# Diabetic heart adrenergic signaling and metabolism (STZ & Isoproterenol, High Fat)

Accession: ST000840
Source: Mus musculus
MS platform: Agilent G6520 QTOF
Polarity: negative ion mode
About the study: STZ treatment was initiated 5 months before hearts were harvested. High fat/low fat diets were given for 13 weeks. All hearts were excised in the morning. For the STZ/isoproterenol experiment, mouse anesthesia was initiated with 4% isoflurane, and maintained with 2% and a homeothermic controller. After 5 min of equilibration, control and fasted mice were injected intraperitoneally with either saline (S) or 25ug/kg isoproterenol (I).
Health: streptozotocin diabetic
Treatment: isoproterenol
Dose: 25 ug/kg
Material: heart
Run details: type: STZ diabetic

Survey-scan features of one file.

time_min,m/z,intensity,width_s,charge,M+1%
5.91,680.590,1.2e3,52,-,-
5.91,589.261,1.1e3,32,-,-
5.93,239.064,3.0e3,80,-,-
5.93,188.127,2.6e3,25,-,-
5.93,647.218,2.1e3,33,1,34
5.93,211.074,1.9e3,14,-,-
5.93,329.236,1.8e3,27,-,-
5.93,430.164,9.8e2,37,-,-
5.93,450.143,9.7e2,20,-,-
5.94,141.008,1.4e3,31,-,-
5.94,403.340,1.2e3,44,1,37
5.94,479.155,1.2e3,40,-,-
5.94,752.428,8.8e2,11,-,-
5.96,773.503,2.2e3,61,-,-
5.96,429.352,1.1e3,37,-,-
5.96,241.199,9.2e2,12,-,-
5.98,254.064,9.7e2,18,-,-
5.99,309.261,1.2e3,6,-,-
6.01,222.088,1.3e3,24,-,-
6.01,177.030,8.6e2,15,-,-
6.03,894.569,1.2e3,38,-,-
6.03,343.106,1.1e3,8,-,-
6.06,198.061,2.7e3,56,-,-
6.06,173.098,1.6e3,12,-,-
6.06,171.125,1.0e3,29,-,-
6.06,243.183,9.6e2,28,-,-
6.06,269.235,8.7e2,9,-,-
6.08,160.089,2.0e3,43,-,-
6.08,237.002,9.1e2,21,-,-
6.08,87.003,8.8e2,27,-,-
6.09,314.183,2.6e3,17,1,33
6.09,893.567,2.3e3,30,-,-
6.09,242.162,1.2e3,25,-,-
6.09,762.538,1.2e3,9,-,-
6.09,208.061,9.2e2,19,-,-
6.11,101.018,2.4e3,50,-,-
6.11,309.263,9.4e2,20,-,-
6.11,810.499,8.7e2,45,-,-
6.13,242.068,1.9e3,12,-,-
6.13,763.532,1.3e3,10,1,53
6.13,822.535,9.0e2,7,-,-
6.13,197.067,8.9e2,13,-,-
6.13,380.075,8.7e2,33,-,-
6.14,845.536,2.4e3,10,-,-
6.14,312.212,1.1e3,23,-,-
6.14,682.566,9.9e2,16,-,-
6.14,540.168,9.5e2,48,-,-
6.14,947.582,8.8e2,34,1,68
6.16,143.099,4.5e3,23,-,-
6.16,657.553,9.4e2,48,-,-
6.17,176.035,1.5e3,162,-,-
6.19,538.170,2.0e3,56,-,-
6.19,727.432,8.3e2,10,-,-
6.21,159.093,3.5e3,19,-,-
6.21,469.346,1.7e3,23,-,-
6.21,695.438,1.2e3,19,-,-
6.21,620.576,1.1e3,109,-,-
6.21,558.445,9.7e2,46,-,-
6.21,896.585,8.5e2,48,1,48
6.22,185.107,1.6e3,31,-,-
6.22,751.507,1.6e3,12,-,-
6.22,882.526,1.4e3,38,-,-
6.22,781.527,1.2e3,57,-,-
6.22,262.117,1.1e3,31,-,-
6.22,125.010,1.0e3,19,-,-
6.26,249.133,3.4e3,43,1,17
6.26,92.922,9.8e2,38,-,-
6.27,110.969,2.0e3,18,-,-
6.27,895.582,1.4e3,51,-,-
6.27,739.509,8.3e2,29,-,-
6.29,695.444,1.2e3,36,-,-
6.29,600.212,1.1e3,33,-,-
6.29,735.439,8.6e2,23,-,-
6.29,871.568,8.3e2,23,-,-
6.29,57.030,8.3e2,49,-,-
6.32,877.568,1.8e3,48,-,-
6.32,465.150,1.3e3,7,-,-
6.32,680.592,1.0e3,43,1,47
6.32,309.207,9.4e2,55,-,-
6.34,825.513,3.9e3,59,-,-
6.34,173.087,2.3e3,7,-,-
6.36,721.457,2.3e3,68,1,62
6.36,127.042,1.0e3,10,-,-
6.36,727.432,1.0e3,7,-,-
6.37,869.554,4.2e3,61,-,-
6.37,780.524,2.0e3,63,-,-
6.37,292.059,1.7e3,44,-,-
6.37,343.109,1.6e3,39,-,-
6.39,211.081,4.0e3,24,-,-
6.39,802.538,1.1e3,14,-,-
6.41,874.562,2.0e3,58,-,-
6.41,858.529,1.3e3,19,-,-
6.41,682.567,1.0e3,24,-,-
6.41,262.115,9.3e2,13,-,-
6.42,243.035,1.9e3,20,-,-
6.42,208.057,1.1e3,20,-,-
6.44,777.530,2.1e3,148,-,-
6.44,729.461,1.0e3,34,-,-
6.46,875.563,1.2e3,35,-,-
6.46,871.576,1.1e3,9,-,-
